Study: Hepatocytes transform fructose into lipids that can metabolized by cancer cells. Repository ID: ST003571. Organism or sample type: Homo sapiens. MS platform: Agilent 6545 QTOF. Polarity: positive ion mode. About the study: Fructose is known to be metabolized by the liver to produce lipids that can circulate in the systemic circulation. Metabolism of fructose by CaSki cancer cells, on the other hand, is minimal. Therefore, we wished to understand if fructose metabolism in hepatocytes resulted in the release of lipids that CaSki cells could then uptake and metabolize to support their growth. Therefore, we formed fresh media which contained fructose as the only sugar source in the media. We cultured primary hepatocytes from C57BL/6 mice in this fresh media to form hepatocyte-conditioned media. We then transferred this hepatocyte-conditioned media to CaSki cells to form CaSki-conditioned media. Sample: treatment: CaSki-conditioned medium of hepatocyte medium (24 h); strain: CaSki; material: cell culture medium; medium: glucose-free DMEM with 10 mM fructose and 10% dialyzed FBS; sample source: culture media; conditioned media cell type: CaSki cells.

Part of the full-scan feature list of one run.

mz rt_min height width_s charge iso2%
203.1 1.35 1.1e4 3 1 -
166.1 1.35 3.6e3 5 1 -
191.1 1.35 2.5e3 2 - -
349.2 1.35 1.8e3 2 - -
344.2 1.35 1.8e3 2 - -
166.1 1.35 1.1e3 4 - -
192.2 1.36 6.8e3 2 - -
393.2 1.36 2.8e3 2 - -
259.1 1.36 1.5e3 3 - -
319.1 1.36 1.5e3 6 - -
150.1 1.36 8.8e2 2 - -
358.2 1.36 8.3e2 2 - -
164.1 1.36 8.0e2 3 - -
152.1 1.36 7.5e2 4 - -
433.2 1.36 7.4e2 3 - -
209.1 1.36 7.0e2 8 - -
599.4 1.36 6.8e2 3 - -
275.1 1.36 2.1e3 4 - -
363.2 1.36 1.4e3 4 - -
153.1 1.36 1.3e3 5 - -
154.1 1.36 1.1e3 4 - -
167.2 1.36 8.1e2 5 - -
183.1 1.36 7.0e2 7 - -
231.1 1.37 2.6e3 6 - -
564.4 1.37 1.7e3 7 - -
180.1 1.37 1.2e3 4 - -
162.1 1.37 9.8e2 2 - -
169.1 1.37 8.2e2 4 - -
280.1 1.38 1.6e4 2 1 -
203.1 1.38 5.7e3 4 - -
221.0 1.38 3.4e3 2 1 -
520.3 1.38 2.5e3 7 1 -
214.1 1.38 2.0e3 3 1 -
219.1 1.38 1.3e3 2 - -
608.4 1.38 1.1e3 6 - -
297.1 1.38 1.0e3 3 - -
197.1 1.38 8.7e2 3 - -
253.1 1.38 8.0e2 4 - -
344.2 1.39 3.4e3 3 - -
226.0 1.39 1.1e3 4 - -
300.2 1.39 8.1e2 4 - -
318.2 1.39 7.3e2 6 - -
164.0 1.40 1.8e3 4 - -
371.2 1.40 1.8e3 4 - -
569.3 1.40 1.2e3 5 - -
195.1 1.40 8.7e2 6 - -
437.2 1.40 4.5e3 4 1 -
162.1 1.40 4.4e3 4 - -
476.3 1.40 3.6e3 7 1 8
481.3 1.40 3.0e3 5 1 -
525.3 1.40 2.0e3 4 1 -
200.0 1.40 1.2e3 4 - -
194.0 1.40 1.1e3 3 - -
219.1 1.40 9.6e2 4 - -
249.1 1.40 7.6e2 4 - -
423.2 1.40 7.0e2 6 - -
220.1 1.40 6.8e2 5 - -
176.1 1.41 1.1e4 4 1 -
393.2 1.41 7.6e3 4 1 -
432.3 1.41 4.8e3 7 1 -
210.1 1.41 3.8e3 4 1 -
227.0 1.41 2.2e3 3 - -
363.2 1.41 7.4e2 2 - -
298.0 1.41 7.3e2 3 - -
383.1 1.41 7.2e2 3 - -
349.2 1.42 1.2e4 5 1 3
312.0 1.42 2.0e3 3 - -
274.1 1.42 1.7e3 6 - -
384.8 1.42 1.6e3 3 - -
183.1 1.42 1.2e3 3 - -
415.3 1.42 1.1e3 8 - -
379.2 1.42 1.0e3 5 - -
235.2 1.42 9.7e2 5 - -
385.3 1.42 8.1e2 2 - -
305.2 1.43 1.6e4 4 1 2
388.3 1.43 6.4e3 7 1 -
167.1 1.43 1.8e3 8 - -
335.2 1.43 1.4e3 4 - -
230.1 1.43 1.1e3 6 - -
291.1 1.43 1.0e3 4 - -
397.1 1.43 6.8e2 3 - -
316.2 1.44 1.6e4 3 1 3
261.1 1.44 1.5e4 3 1 9
217.1 1.44 1.2e4 4 1 -
327.2 1.44 6.1e3 5 1 8
344.2 1.44 5.9e3 4 1 12
371.2 1.44 2.4e3 3 1 -
245.1 1.44 1.2e3 2 - -
409.2 1.44 1.2e3 4 - -
271.0 1.44 9.5e2 4 - -
338.2 1.44 7.2e2 2 - -
453.2 1.44 6.7e2 3 - -
356.1 1.44 6.7e2 3 - -
283.2 1.45 8.3e3 4 1 -
239.1 1.45 5.2e3 3 1 -
300.2 1.45 2.2e3 4 - -
365.2 1.45 1.9e3 4 - -
321.1 1.45 1.8e3 4 - -
195.1 1.45 1.8e3 3 - -
173.1 1.45 1.5e3 3 - -
216.1 1.45 1.3e3 3 - -
177.1 1.45 1.1e3 3 - -
152.1 1.45 2.6e4 3 1 -
170.1 1.45 1.6e4 3 1 4
277.1 1.45 1.3e3 4 - -
155.1 1.45 1.1e3 6 - -
190.1 1.45 9.6e2 3 - -
181.0 1.45 6.9e2 8 - -
245.1 1.46 1.1e3 2 - -
319.2 1.46 6.8e2 4 - -
289.1 1.46 6.5e2 2 - -
150.1 1.47 1.1e3 5 - -
245.1 1.48 1.2e3 6 - -
264.9 1.48 8.1e2 5 - -
358.2 1.48 7.2e2 6 - -
242.9 1.50 9.1e2 17 - -
289.2 1.50 7.9e2 6 - -
599.4 1.53 1.1e4 4 1 7
156.1 1.55 3.8e3 6 1 -
882.6 1.55 1.7e3 4 1 -
513.4 1.55 1.2e3 5 1 -
441.8 1.55 4.3e3 4 1 -
442.3 1.55 2.4e3 4 - -
351.6 1.55 8.8e2 5 - -
526.4 1.56 6.1e3 4 1 -
526.9 1.56 3.7e3 4 1 -
351.2 1.56 1.4e3 3 - -
215.1 1.56 1.4e3 4 - -
165.1 1.57 2.0e3 6 - -
405.1 1.57 7.8e2 4 - -
440.9 1.59 9.5e2 16 - -
309.1 1.61 1.2e3 5 - -
159.1 1.61 6.4e2 8 - -
367.1 1.62 2.8e4 5 1 5
335.1 1.62 4.2e3 5 1 10
430.2 1.62 3.7e3 8 1 -
160.0 1.62 2.4e3 5 - -
257.1 1.63 6.9e2 6 - -
273.2 1.65 2.0e3 7 - -
296.2 1.65 6.8e2 5 - -
192.1 1.67 1.2e3 8 - -
968.8 1.68 6.6e2 64 - -
278.2 1.69 7.2e2 9 - -
220.1 1.70 1.1e3 4 - -
792.8 1.70 6.4e2 24 - -
226.2 1.70 2.1e3 2 - -
446.0 1.70 7.6e2 14 - -
309.2 1.71 2.5e3 5 1 -
331.2 1.71 2.2e3 6 1 -
334.3 1.71 9.4e2 5 - -
445.6 1.71 6.6e2 15 - -
198.2 1.73 1.1e3 6 - -
226.2 1.74 4.0e3 3 1 -
266.2 1.74 1.3e3 5 - -
225.1 1.76 7.3e2 6 - -
184.2 1.78 7.4e2 7 - -
384.3 1.80 2.7e3 6 1 -
367.3 1.81 2.2e3 6 - -
583.4 1.81 2.0e3 7 - -
171.1 1.81 1.7e3 5 - -
583.9 1.81 1.4e3 8 - -
451.2 1.81 9.3e2 9 1 -
278.2 1.82 8.3e2 7 - -
193.2 1.87 8.7e2 6 - -
239.2 1.87 7.5e2 5 - -
446.0 1.88 6.4e2 4 - -
228.2 1.89 1.8e3 8 1 -
351.2 1.89 7.1e2 6 - -
713.4 1.90 8.7e2 5 - -
368.3 1.90 7.3e2 11 - -
442.3 1.92 3.4e3 7 1 -
425.3 1.92 6.4e2 5 - -
387.2 1.93 8.2e5 2 - -
489.3 1.93 4.5e3 2 - -
246.2 1.94 6.9e2 6 - -
460.3 1.94 5.5e3 3 - -
159.1 1.94 9.6e2 7 - -
446.2 1.95 1.4e3 5 - -
369.2 1.96 1.2e4 7 1 3
163.1 1.96 6.7e2 7 - -
387.2 1.97 1.0e6 5 1 3
404.2 1.97 1.7e5 6 1 3
474.3 1.97 1.3e5 8 1 3
267.1 1.97 1.1e5 7 1 2
431.2 1.97 3.2e4 9 1 -
790.4 1.97 2.1e4 5 1 10
281.1 1.97 1.5e4 7 1 -
249.1 1.97 4.3e3 7 1 -
795.3 1.97 3.1e3 6 1 14
263.1 1.97 2.4e3 7 - -
503.3 1.97 2.3e3 5 1 -
505.3 1.97 9.4e2 7 - -
488.3 1.98 1.8e4 8 1 6
425.1 1.98 1.3e4 7 1 10
811.3 1.98 1.3e3 5 1 25
203.1 1.98 7.7e2 8 - -
185.1 1.98 6.9e2 8 - -
409.2 1.99 2.0e4 8 1 4
461.3 1.99 1.8e3 8 - -
265.1 1.99 1.8e3 7 1 -
446.3 2.00 1.4e3 4 - -
433.2 2.01 1.4e3 9 - -
1100.8 2.01 8.6e2 141 - -
748.8 2.03 1.3e3 29 - -
500.4 2.04 2.4e3 7 1 -
426.3 2.06 1.5e3 6 1 -
788.5 2.13 6.6e2 9 1 -
352.9 2.15 3.4e3 230 - -
274.3 2.15 1.8e3 6 - -
748.8 2.15 1.3e3 9 - -
744.5 2.17 6.6e2 10 - -
263.1 2.19 1.9e3 6 1 -
172.2 2.23 2.3e3 5 - -
558.4 2.23 1.7e3 7 - -
244.3 2.23 1.2e3 7 - -
902.8 2.23 6.8e2 137 - -
700.4 2.23 6.4e2 10 - -
484.3 2.24 1.3e3 6 - -
748.8 2.25 1.4e3 3 - -
240.2 2.28 9.2e2 4 - -
343.3 2.29 1.4e3 5 1 -
498.8 2.34 6.8e2 6 - -
272.3 2.35 1.2e3 4 - -
226.3 2.37 2.7e3 8 1 -
409.2 2.40 1.1e3 7 1 -
267.1 2.42 2.1e3 7 1 -
256.3 2.42 6.8e2 18 - -
320.3 2.45 2.1e3 8 1 -
488.3 2.45 2.0e3 7 1 -
542.4 2.45 6.9e2 7 - -
387.2 2.47 4.7e3 7 1 -
379.2 2.47 9.1e2 7 - -
474.3 2.47 2.8e3 7 1 -
748.8 2.47 1.5e3 63 - -
313.2 2.47 9.5e2 7 - -
357.3 2.47 6.9e2 5 - -
237.1 2.48 2.6e3 7 1 -
616.5 2.48 1.4e3 9 - -
456.3 2.50 8.7e2 8 1 -
550.9 2.51 1.8e3 239 - -
487.4 2.58 2.7e3 8 1 -
501.4 2.58 1.5e3 9 1 -
473.4 2.60 1.6e3 9 1 -
304.3 2.62 1.1e3 9 - -
288.3 2.74 2.5e3 7 1 -
456.3 2.79 1.2e3 8 - -
369.2 2.80 1.7e3 7 1 -
470.3 2.80 9.4e2 8 - -
280.2 2.81 2.7e3 6 - -
219.2 2.81 2.3e3 6 1 -
327.1 2.84 2.3e3 8 1 -
323.1 2.84 9.3e2 5 - -
924.8 2.92 1.1e3 91 - -
449.1 2.92 8.6e2 8 - -
522.2 2.95 6.5e2 8 - -
501.4 3.02 5.0e3 13 1 -
515.4 3.03 2.4e3 8 1 -
487.4 3.07 3.0e3 12 1 -
515.4 3.08 2.5e3 3 - -
374.9 3.08 2.1e3 264 - -
264.2 3.08 6.7e2 5 - -
334.2 3.11 7.3e2 7 - -
726.8 3.12 1.3e3 159 - -
499.3 3.13 8.1e2 10 - -
543.3 3.14 7.5e2 12 - -
936.6 3.16 7.5e2 12 - -
892.5 3.25 9.3e2 10 1 -
1298.7 3.26 6.5e2 157 - -
528.9 3.30 8.8e2 144 - -
848.5 3.31 9.0e2 12 - -
804.5 3.36 8.8e2 15 - -
286.3 3.37 1.5e3 8 - -
159.0 3.40 3.8e3 293 - -
284.3 3.40 9.4e2 8 - -
760.5 3.44 7.9e2 14 - -
716.4 3.48 7.8e2 10 - -
924.8 3.49 1.0e3 111 - -
672.4 3.54 6.9e2 8 - -
199.0 3.54 4.7e3 561 - -
1122.7 3.54 7.9e2 178 - -
177.0 3.55 9.0e3 350 - -
660.5 3.56 1.2e3 11 - -
704.5 3.57 9.6e2 9 1 -
296.3 3.60 8.1e2 11 - -
530.4 3.61 7.8e2 15 - -
314.3 3.64 3.2e3 10 1 -
515.4 3.64 4.7e3 16 - -
501.4 3.64 2.7e3 17 1 -
616.5 3.64 1.5e3 10 1 -
529.4 3.65 2.3e3 16 - -
516.4 3.67 1.4e3 17 - -
268.3 3.68 2.0e3 10 1 -
286.3 3.69 1.2e3 11 - -
748.8 3.70 1.4e3 22 - -
573.4 3.72 6.6e2 9 - -
572.4 3.76 2.2e3 9 - -
528.4 3.79 2.6e3 9 - -
484.4 3.92 3.5e3 8 - -
655.3 3.92 6.4e2 11 - -
485.4 3.94 1.1e3 8 - -
441.4 3.96 1.1e3 7 - -
440.4 3.98 4.1e3 9 - -
423.3 3.98 6.5e2 8 - -
748.8 3.99 1.3e3 24 - -
397.3 4.03 8.1e2 8 - -
379.3 4.03 1.2e3 8 - -
396.3 4.05 3.4e3 8 - -
371.2 4.09 1.2e3 8 - -
335.3 4.12 2.0e3 7 - -
352.3 4.14 1.6e3 8 - -
572.9 4.17 1.8e3 503 - -
291.3 4.18 1.5e3 7 1 -
748.8 4.19 1.4e3 17 - -
480.3 4.22 6.7e2 10 - -
898.6 4.25 6.5e2 9 - -
232.2 4.28 6.9e2 5 - -
854.6 4.32 8.8e2 10 1 -
810.6 4.34 1.2e3 12 - -
543.5 4.40 1.1e3 6 - -
369.1 4.41 1.4e3 9 1 -
530.4 4.44 1.1e3 12 1 -
766.5 4.46 1.5e3 11 - -
529.4 4.46 3.0e3 14 - -
515.4 4.46 2.3e3 14 1 -
330.3 4.46 8.1e2 10 - -
354.3 4.46 7.2e2 8 - -
459.5 4.47 6.7e2 9 - -
748.8 4.48 1.2e3 7 - -
767.5 4.48 6.9e2 11 - -
372.3 4.50 1.4e3 9 1 -
496.3 4.50 1.1e3 7 - -
394.3 4.50 6.5e2 10 - -
722.5 4.54 2.0e3 10 1 -
644.5 4.56 7.8e2 14 - -
543.5 4.57 6.7e2 11 - -
369.1 4.61 1.0e3 9 1 -
562.3 4.61 9.1e2 8 - -
678.5 4.61 2.3e3 10 1 -
533.3 4.61 7.1e2 10 - -
489.2 4.62 1.4e4 9 - -
249.1 4.62 1.6e3 9 1 -
507.3 4.62 1.4e3 9 - -
577.3 4.63 7.2e3 9 1 -
491.2 4.63 8.9e2 9 - -
369.2 4.65 1.7e3 9 1 -
576.3 4.66 1.9e4 9 - -
490.2 4.66 4.4e3 9 - -
506.3 4.66 4.0e3 9 - -
590.3 4.66 3.8e3 10 1 12
600.5 4.66 8.9e2 16 1 -
634.5 4.71 2.5e3 10 1 12
283.3 4.74 8.1e2 7 - -
968.8 4.75 7.0e2 362 - -
591.4 4.77 1.1e3 9 - -
556.4 4.79 1.2e3 14 - -
590.4 4.80 2.7e3 9 - -
283.3 4.82 1.1e3 4 - -
512.4 4.84 1.3e3 15 - -
546.4 4.86 2.1e3 11 1 -
283.3 4.87 1.1e3 4 - -
748.8 4.90 1.2e3 37 - -
496.3 4.90 7.9e3 8 1 6
468.4 4.95 1.4e3 16 - -
283.3 4.97 1.1e3 8 - -
502.4 5.00 1.8e3 9 1 -
946.8 5.00 9.4e2 301 - -
424.4 5.06 1.1e3 17 - -
458.3 5.09 1.0e3 9 1 -
864.5 5.09 6.7e2 9 - -
380.3 5.16 6.7e2 16 - -
312.3 5.19 9.9e2 8 - -
282.3 5.20 5.6e3 35 1 -
748.8 5.24 1.1e3 11 - -
792.8 5.24 7.4e2 99 - -
321.2 5.28 1.5e3 10 1 -
281.2 5.29 1.6e3 11 - -
658.5 5.32 7.2e2 28 1 -
282.3 5.36 6.3e3 15 - -
293.3 5.38 7.2e2 9 - -
614.5 5.41 1.1e3 25 - -
748.8 5.48 1.1e3 9 - -
570.5 5.50 1.3e3 24 - -
282.3 5.52 6.6e3 6 - -
328.4 5.55 8.0e2 13 - -
748.8 5.57 1.1e3 6 - -
512.4 5.58 6.5e2 10 - -
282.3 5.59 6.5e3 15 - -
283.3 5.65 1.4e3 8 - -
468.4 5.66 7.4e2 11 - -
748.8 5.71 9.3e2 2 - -
526.4 5.76 1.3e3 27 - -
336.3 5.78 9.0e2 13 - -
314.2 5.78 8.2e2 6 - -
748.8 5.81 9.4e2 6 - -
281.2 5.81 7.7e2 7 - -
321.2 5.82 1.3e3 8 1 -
482.4 5.84 1.2e3 28 - -
438.4 5.86 1.1e3 26 - -
748.8 5.86 9.3e2 5 - -
748.8 5.92 8.0e2 4 - -
